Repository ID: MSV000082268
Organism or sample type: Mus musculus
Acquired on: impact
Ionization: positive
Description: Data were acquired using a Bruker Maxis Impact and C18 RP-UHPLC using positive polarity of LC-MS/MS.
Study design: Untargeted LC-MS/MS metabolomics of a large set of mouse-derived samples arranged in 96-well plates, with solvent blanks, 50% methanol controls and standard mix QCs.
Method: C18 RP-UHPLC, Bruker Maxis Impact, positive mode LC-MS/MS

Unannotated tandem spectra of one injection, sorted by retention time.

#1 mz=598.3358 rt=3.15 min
186.085:100,158.090:74,285.152:52,183.147:29,456.264:23,244.089:22,226.115:19,211.142:19,312.187:18,141.064:16,358.131:15,268.126:11,216.094:11,456.764:10,175.116:9,286.154:9,583.313:9,200.137:8,187.087:8,272.131:7,159.093:7,199.105:6,226.079:6,228.131:6,267.141:6,294.178:5,471.212:4,181.094:4

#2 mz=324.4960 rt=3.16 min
110.070:100,120.079:50,235.115:43,207.121:40,166.058:11,217.105:11,103.053:9,236.120:8,166.081:7,111.070:6,121.081:6,162.101:5,208.123:4,219.122:4,223.153:3,86.095:3,70.066:3,191.126:3,83.061:3,138.064:3,257.112:3,263.114:3,93.042:2,234.133:2,131.045:2

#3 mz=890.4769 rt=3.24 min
470.221:100,569.290:96,890.477:76,658.337:52,587.299:51,488.232:47,452.211:45,300.153:38,171.111:31,759.382:30,570.291:27,741.372:24,640.327:23,471.224:23,872.468:23,551.279:21,300.117:19,659.339:18,559.275:16,399.186:16,588.302:16,359.189:16,387.184:15,460.237:14,760.384:14,143.116:13,541.259:13,442.225:12

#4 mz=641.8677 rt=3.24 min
244.127:100,147.075:24,245.131:14,173.127:14,201.122:7,227.100:6,130.049:5,129.099:4,216.096:4,216.134:3,70.066:3,503.244:3,440.248:3,416.211:3,303.127:2,174.129:2,631.330:2,530.290:2,181.057:2,288.152:2,86.097:2

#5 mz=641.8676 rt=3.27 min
244.127:100,147.078:23,173.127:16,86.096:11,245.133:9,201.121:9,129.103:8,110.073:8,130.048:8,227.103:7,87.101:6,148.075:6,398.200:6,436.225:6,303.130:5,198.086:5,70.063:5

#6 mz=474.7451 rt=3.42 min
157.135:100,120.082:95,244.094:64,86.097:60,216.098:55,185.130:45,166.088:45,299.170:40,277.121:35,228.137:30,199.071:25,328.131:24,226.085:22,340.152:21,87.056:20,428.220:18,357.179:18,186.091:16,197.128:16,276.133:15,243.111:15,373.149:15,132.077:14,245.098:13,217.102:11,300.175:11,84.047:11,181.063:11

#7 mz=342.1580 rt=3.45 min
180.103:100,163.076:50,135.082:17,181.106:9,140.069:6,136.084:5,122.061:5,162.092:4,165.083:4,85.029:4

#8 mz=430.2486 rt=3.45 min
216.125:100,159.067:27,115.039:15,217.127:12,123.118:10,430.248:9,242.141:8,160.071:6,120.083:5,102.092:4,86.097:3

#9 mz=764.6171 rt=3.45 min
263.141:100,185.167:83,213.161:58,764.617:40,329.186:39,129.104:38,324.160:30,342.207:29,219.136:27,84.046:25,437.242:25,228.139:24,101.073:23,240.100:22,429.239:22,200.141:21,264.143:20,347.197:20,84.082:20,551.292:20,245.079:19,400.205:19,540.789:18,86.098:18,740.375:16,652.336:15,760.366:14,216.102:14

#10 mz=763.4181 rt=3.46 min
263.141:100,185.167:46,129.103:44,213.162:37,101.072:24,329.186:20,228.137:19,110.073:18,382.188:17,219.136:16,324.158:16,437.245:16,264.145:15,551.290:14,429.236:13,400.205:12,342.203:12,215.142:12,347.199:12,120.071:11,736.361:11,740.122:11,245.080:11,751.403:11,86.098:11,330.172:10,183.115:10,243.135:10

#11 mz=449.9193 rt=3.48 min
227.104:100,129.103:95,120.083:94,217.136:91,199.109:63,186.125:52,143.119:51,70.067:41,245.130:38,72.083:24,258.150:24,326.175:21,171.113:19,217.043:19,240.138:17,404.254:17,169.099:16,276.156:16,218.137:15,228.103:14,374.175:14,315.172:14,141.104:13,333.189:12,246.136:12,84.084:12,327.176:11,201.125:11

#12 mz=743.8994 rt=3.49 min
436.235:100,244.095:30,266.127:30,395.700:30,216.099:29,246.147:27,233.152:26,408.238:24,437.238:24,329.185:23,658.382:22,355.164:22,229.121:21,426.240:21,716.328:21,445.233:20,661.347:19,472.208:18,323.149:18,359.123:17,228.137:17,331.177:17,86.097:16,226.085:16,358.140:16,330.170:15,243.112:15,659.385:13

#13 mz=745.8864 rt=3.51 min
436.232:100,395.697:35,244.095:33,266.125:30,623.317:29,445.233:26,228.134:26,437.234:26,408.234:25,357.178:25,246.143:24,323.146:24,110.071:22,472.209:21,229.121:19,661.348:19,216.098:18,355.164:17,86.098:17,226.120:17,331.174:14,359.121:14,233.152:14,501.773:14,623.823:13,294.147:13,445.735:12,426.233:12

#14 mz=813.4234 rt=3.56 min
284.123:100,643.330:67,247.129:46,397.209:45,644.334:24,496.278:21,369.213:20,155.081:17,633.820:16,148.061:16,256.129:15,285.127:13,690.865:12,213.160:11,690.364:11,398.212:11,657.319:11,492.261:10,634.320:10,442.727:10,185.164:9,770.405:9,86.098:9,468.283:7,625.314:7,528.275:7,739.894:7,72.082:7

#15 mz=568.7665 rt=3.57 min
284.124:100,186.124:94,397.208:52,201.123:40,155.081:32,141.101:27,312.157:25,127.087:24,369.215:22,285.126:21,169.098:19,214.118:18,496.279:17,266.150:16,330.165:15,413.220:13,429.236:13,398.212:11,300.158:11,256.130:9,468.275:9,187.127:8,229.117:8,183.115:7,102.054:7,128.090:6,313.160:6,155.117:6

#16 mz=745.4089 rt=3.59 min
718.393:100,718.893:76,703.891:59,703.388:58,230.137:56,277.191:49,199.180:46,307.201:43,300.158:34,745.410:34,719.398:33,704.392:27,86.097:27,488.284:26,227.174:26,413.240:25,196.133:23,709.384:22,736.904:21,248.147:19,736.399:18,229.093:18,335.197:18,284.198:18,709.892:17,325.212:17,491.247:16,212.129:15

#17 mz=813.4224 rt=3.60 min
284.123:100,397.209:52,643.333:48,247.128:48,256.129:31,369.214:25,644.337:24,496.276:23,285.127:22,86.098:21,155.081:17,148.058:16,739.890:15,398.209:15,492.261:15,442.732:12,690.355:12,770.406:12,633.821:11,330.203:10,228.133:10,690.851:10,213.162:10,248.124:9,360.213:9,634.320:9,691.373:8,72.082:8

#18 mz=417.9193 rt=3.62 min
136.075:100,129.102:75,230.147:38,329.217:25,239.148:24,233.125:20,261.121:16,112.085:15,311.209:14,254.150:14,185.104:13,235.142:13,321.153:12,70.067:12,181.133:11,274.190:11,275.149:11,119.047:11,256.164:11,263.135:10,341.255:10,330.217:9,353.216:9,130.102:9,338.175:9,210.159:8,183.150:8,115.086:8

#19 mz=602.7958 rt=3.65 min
277.154:100,169.132:68,197.127:43,180.100:41,326.170:38,278.159:17,181.099:16,209.090:16,120.079:11,70.065:9,110.071:7,170.137:7,327.173:6,406.195:5,217.132:5,198.130:4,219.133:4,388.186:4,298.174:3,328.171:3,584.316:3,279.156:3,199.108:3,185.163:3,171.074:3,122.069:3,229.122:3,136.072:3

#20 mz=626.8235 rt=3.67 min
217.131:100,624.030:96,227.101:95,216.122:77,269.149:76,326.168:76,204.133:68,221.127:62,351.200:61,584.803:57,245.127:55,136.075:48,249.122:44,120.080:44,623.028:42,585.304:41,279.132:40,170.080:36,297.143:35,223.142:35,251.137:33,460.746:32,471.220:32,188.089:27,599.807:27,450.270:27,150.090:26,249.158:26

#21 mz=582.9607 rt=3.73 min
263.137:100,110.071:46,226.154:34,129.101:26,169.132:25,326.169:18,264.142:18,197.128:17,181.096:16,266.162:15,70.066:15,136.075:15,120.082:15,526.242:14,395.201:12,217.133:11,377.191:11,371.685:10,245.130:10,166.084:9,579.793:9,209.091:8,385.686:8,248.150:7,389.216:7,372.185:7,417.179:7,261.126:6

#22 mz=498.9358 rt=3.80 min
120.080:100,219.147:45,217.132:31,227.101:30,129.101:30,247.143:18,186.122:17,169.096:17,141.101:16,199.106:15,245.127:13,461.269:13,326.169:12,121.083:11,258.143:10,467.252:9,70.066:8,220.151:7,276.153:6,333.188:6,462.234:5,467.755:5,218.135:5,316.163:5,374.170:5,84.081:5,318.178:4,147.112:4

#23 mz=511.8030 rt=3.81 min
185.163:100,233.127:99,136.075:73,405.729:56,261.122:53,406.227:41,235.141:32,86.096:32,239.149:28,434.239:27,70.066:24,402.215:22,451.263:18,120.079:18,295.163:18,263.134:17,234.129:16,213.158:15,437.250:15,499.260:14,72.082:12,419.240:11,275.147:11,360.193:11,186.166:10,321.153:9,214.155:9,262.126:8

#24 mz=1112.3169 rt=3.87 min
233.148:100,923.409:38,914.471:37,304.184:36,369.174:29,914.801:29,171.111:29,692.332:28,500.232:26,286.174:24,902.455:24,173.089:23,692.837:22,216.096:21,274.100:21,429.194:20,329.114:20,387.185:19,852.446:18,199.105:18,203.085:18,756.061:18,915.142:17,908.130:17,825.428:16,914.140:16,268.127:16,86.096:16

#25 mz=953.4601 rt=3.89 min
923.408:100,312.154:57,953.460:57,825.432:48,924.412:47,428.141:46,284.123:41,330.164:33,397.206:31,527.208:30,904.471:27,201.122:26,496.273:25,904.974:25,429.232:24,884.444:22,826.433:19,905.474:16,925.415:14,299.099:14,770.402:13,369.213:13,657.318:13,885.450:12,625.316:12,640.292:12,694.336:11,528.273:11

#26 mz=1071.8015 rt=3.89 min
233.148:100,860.453:77,860.786:53,203.084:43,798.431:43,304.185:38,797.931:37,860.118:36,861.123:33,708.050:32,173.092:32,369.176:31,707.716:29,500.231:27,861.454:26,692.331:26,954.020:25,708.380:25,702.048:24,702.377:23,316.168:23,199.107:21,1061.570:21,642.794:21,989.180:21,171.111:21,599.301:20,429.198:20

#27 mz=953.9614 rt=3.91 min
923.408:100,312.153:66,825.433:60,284.122:59,953.961:53,428.139:48,924.413:47,397.206:45,201.121:37,904.973:33,330.165:33,429.233:30,884.444:26,527.207:26,496.275:26,826.434:25,904.476:18,905.468:17,657.316:16,770.405:15,266.148:14,528.273:14,299.098:14,86.097:13,625.314:13,369.214:13,925.411:13,885.443:13

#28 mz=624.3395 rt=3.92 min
622.026:100,540.003:11,558.014:4,477.987:4,475.992:2,393.968:2

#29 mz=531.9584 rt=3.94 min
120.080:100,219.147:43,217.133:26,227.100:24,129.101:20,169.095:17,247.141:13,199.107:12,141.104:12,70.066:11,326.169:10,186.122:9,220.152:9,245.127:9,399.676:8,72.082:7,333.193:7,316.168:7,246.180:7,228.104:6,240.133:6,121.084:6,413.674:6,400.176:6,297.154:5,282.142:5,315.165:5,396.189:5

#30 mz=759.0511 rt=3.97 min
219.148:100,247.143:61,120.080:60,217.131:34,227.101:28,245.126:20,169.096:19,748.880:18,318.181:18,749.382:16,326.168:14,220.152:12,733.876:11,141.100:11,316.166:11,734.376:10,248.146:10,327.170:10,121.083:9,374.169:8,297.155:7,244.090:7,199.105:7,749.882:7,392.191:7,677.016:6,243.130:6,740.380:6

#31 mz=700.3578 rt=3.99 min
219.148:100,120.080:82,247.143:78,227.101:69,345.179:68,217.132:67,297.158:66,327.169:66,326.169:58,264.121:54,245.127:53,676.364:50,673.341:47,351.201:46,673.844:44,658.338:41,204.134:41,658.838:39,169.096:29,396.191:28,426.201:28,471.222:24,318.180:24,355.164:23,325.153:23,373.174:22,677.367:21,298.164:21

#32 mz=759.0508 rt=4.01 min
219.148:100,120.080:85,247.143:52,244.128:46,217.133:39,326.168:32,245.128:30,227.100:30,485.235:23,392.191:21,220.151:17,748.873:16,277.150:15,318.181:15,673.334:14,129.102:14,70.066:13,121.083:13,199.106:12,263.140:12,169.099:12,747.873:11,749.364:11,246.128:10,748.373:10,323.172:10,136.076:10,141.098:10

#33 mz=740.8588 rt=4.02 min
263.138:100,226.154:26,217.132:22,233.094:20,264.140:15,245.127:13,714.379:12,185.091:10,326.169:10,261.090:9,166.086:9,167.081:8,610.813:8,633.339:7,611.318:7,389.215:6,209.090:5,70.067:5,588.299:5,120.080:4,358.143:4,489.235:4,715.385:4,585.336:4,374.170:4,470.273:4,169.133:4,392.179:4

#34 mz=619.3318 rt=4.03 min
219.148:100,120.080:74,247.143:59,227.101:38,326.170:33,217.132:32,351.201:25,245.127:22,460.746:19,220.151:16,204.133:15,169.096:14,496.264:12,461.247:12,450.269:12,473.238:11,141.101:10,248.146:10,318.180:10,199.107:9,471.222:8,374.170:8,496.765:8,445.243:8,540.004:7,121.083:7,338.685:7,570.291:6

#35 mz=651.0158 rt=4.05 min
120.080:100,219.148:88,247.143:50,217.132:37,227.101:37,169.097:21,326.170:18,199.107:17,245.127:17,220.151:15,141.101:15,129.101:11,318.179:8,121.083:7,186.122:7,248.146:7,545.292:7,243.133:6,70.066:6,316.163:6,228.105:5,218.135:5,473.235:5,333.191:5,244.091:5,374.168:5,544.957:4,471.222:4

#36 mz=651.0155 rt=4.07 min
120.080:100,219.148:85,247.143:42,227.101:42,217.132:38,326.169:24,169.096:22,245.127:19,199.107:16,230.112:16,141.102:14,129.101:13,220.151:13,201.123:10,121.083:9,70.066:9,186.122:8,248.146:8,318.179:7,243.134:7,244.092:6,300.190:6,544.960:6,337.221:5,240.134:5,374.168:5,228.103:5,545.288:5

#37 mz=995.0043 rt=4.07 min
843.442:100,284.122:57,844.446:44,397.207:43,625.316:36,496.274:29,219.132:24,348.174:19,369.212:18,995.005:15,447.244:14,985.501:14,229.117:14,845.450:13,986.003:13,330.165:13,967.486:11,626.321:11,967.988:10,132.101:10,712.348:10,986.500:10,256.128:10,497.276:8,968.492:8,398.211:8,86.096:7,285.125:7

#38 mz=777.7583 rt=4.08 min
242.149:100,136.074:50,405.210:48,131.116:32,292.129:20,277.153:19,249.157:19,86.097:19,225.123:18,761.929:18,406.214:16,530.343:16,464.750:15,243.150:14,268.166:14,761.428:14,175.118:14,465.256:13,155.079:13,211.144:12,645.367:12,351.201:11,183.148:10,379.196:10,762.437:10,214.156:10,368.230:9,518.293:9

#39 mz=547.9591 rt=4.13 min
120.080:100,267.148:34,217.132:24,227.102:24,295.143:23,129.102:21,186.123:12,199.105:12,245.127:11,326.171:10,121.083:10,169.096:8,219.148:8,461.271:8,268.151:7,467.255:7,394.209:7,141.101:7,296.146:6,70.066:6,258.143:6,247.142:6,467.756:5,276.152:5,462.234:4,240.135:4,201.121:4,218.135:4

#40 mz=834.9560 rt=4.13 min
292.127:100,136.075:92,229.154:77,421.168:64,834.955:49,244.128:46,181.097:45,624.872:32,197.127:26,169.134:23,625.373:19,422.170:19,293.131:16,199.180:16,275.099:15,264.132:14,625.876:13,258.105:12,730.377:12,230.160:12,686.394:11,245.128:11,120.080:11,617.292:10,689.395:9,227.174:9,518.221:9,227.099:9

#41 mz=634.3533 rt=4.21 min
136.075:100,249.158:45,334.174:19,277.153:17,175.118:15,137.078:9,86.097:9,250.162:7,193.095:7,529.344:7,371.189:6,258.108:6,221.091:5,335.177:5,288.201:4,271.173:4,401.284:4,278.157:4,469.244:4,463.215:3,243.133:2,214.152:2,372.194:2,384.259:2

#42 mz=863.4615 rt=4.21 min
244.128:100,245.129:19,295.141:16,300.189:12,267.148:12,147.076:11,201.121:10,227.101:8,365.215:8,394.211:7,337.220:7,217.132:6,655.337:6,609.338:6,776.430:5,299.130:5,281.120:5,120.079:4,463.255:4,219.149:4,86.096:3,183.147:3,173.127:3,399.199:3,121.083:3,316.161:3,326.172:3,560.312:3

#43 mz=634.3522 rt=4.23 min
136.074:100,249.158:44,334.175:21,277.154:19,175.118:12,137.076:11,193.095:8,250.163:7,258.107:7,86.096:6,221.092:6,120.077:6,171.111:6,529.342:5,335.175:5,371.190:4,240.096:4,243.139:4,401.284:3,183.153:3,288.204:3,278.159:3

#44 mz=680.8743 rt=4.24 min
229.153:100,217.080:20,230.156:14,189.089:8,110.070:7,211.143:7,559.234:6,494.231:6,70.066:6,183.150:6,445.194:6,316.149:5,245.126:5,231.164:5,171.074:5,251.149:4,672.316:4,217.131:4,343.162:4,365.191:4,678.367:4,560.239:4,190.090:3,593.301:3,622.025:3,607.308:3,288.148:3,461.733:3

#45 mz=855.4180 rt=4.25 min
295.142:100,394.211:52,267.148:50,120.080:30,465.247:25,296.149:18,784.387:14,245.126:13,395.212:13,268.152:12,459.218:10,227.099:10,754.377:10,649.316:10,217.133:9,392.188:8,473.241:7,437.252:7,613.789:7,318.180:7,323.170:6,247.140:6,785.387:6,846.413:6,326.170:6,429.217:5,411.209:5,532.766:5

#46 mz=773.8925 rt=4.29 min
295.143:100,267.148:74,394.211:48,120.080:47,296.146:27,217.132:26,245.128:25,326.169:24,227.100:20,676.364:19,373.152:17,268.150:15,345.160:15,473.273:15,264.121:15,747.375:14,472.225:14,395.214:14,732.372:13,204.133:13,351.200:12,465.248:12,459.222:12,375.170:12,199.107:11,318.179:11,533.267:10,747.878:10

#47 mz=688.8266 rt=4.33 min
267.148:100,295.143:92,120.080:72,676.364:44,394.212:30,326.170:25,227.101:25,351.202:18,217.134:15,296.145:15,245.127:15,677.369:13,268.152:13,460.748:11,450.271:11,471.221:11,473.237:10,204.133:8,465.246:7,247.143:7,219.149:7,374.171:6,395.214:6,570.294:6,121.083:6,461.249:5,199.106:5,327.173:5

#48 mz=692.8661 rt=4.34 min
267.148:100,295.143:98,120.080:83,676.364:38,394.211:28,326.170:28,227.102:27,268.151:23,296.146:22,351.201:19,217.133:18,245.127:16,677.367:16,204.133:11,460.745:10,450.269:10,471.222:9,395.214:9,473.237:8,219.148:8,121.083:8,247.142:8,465.248:8,570.290:8,199.107:7,461.248:6,318.180:5,169.097:5

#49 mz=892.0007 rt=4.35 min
292.128:100,891.999:68,136.075:58,421.171:57,181.096:46,342.236:35,681.920:23,275.101:22,681.418:22,197.126:22,730.375:18,617.290:18,422.170:14,183.148:14,169.132:14,264.132:12,293.129:10,258.108:10,343.242:10,682.425:10,745.939:9,211.143:9,326.168:9,825.952:8,310.212:7,518.227:7,393.173:7,746.436:7

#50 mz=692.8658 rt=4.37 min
295.142:100,267.148:99,120.080:85,676.361:37,227.101:28,326.169:25,394.211:22,268.152:20,351.202:19,296.146:18,677.369:18,245.127:17,217.132:16,450.270:12,570.292:12,395.213:10,460.744:9,219.148:9,121.083:9,247.145:9,204.133:8,461.247:8,445.242:7,471.221:7,473.235:7,199.106:6,327.171:6,352.205:5

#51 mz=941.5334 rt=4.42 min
941.532:100,292.127:94,421.170:75,136.075:52,181.096:32,441.306:31,730.950:22,730.374:22,825.953:21,231.169:18,169.133:16,617.290:16,826.453:16,211.143:16,731.452:16,275.101:15,197.127:15,293.131:15,882.493:15,422.173:15,615.869:15,882.994:14,310.211:12,258.107:12,183.148:11,324.227:10,264.133:10,826.954:9
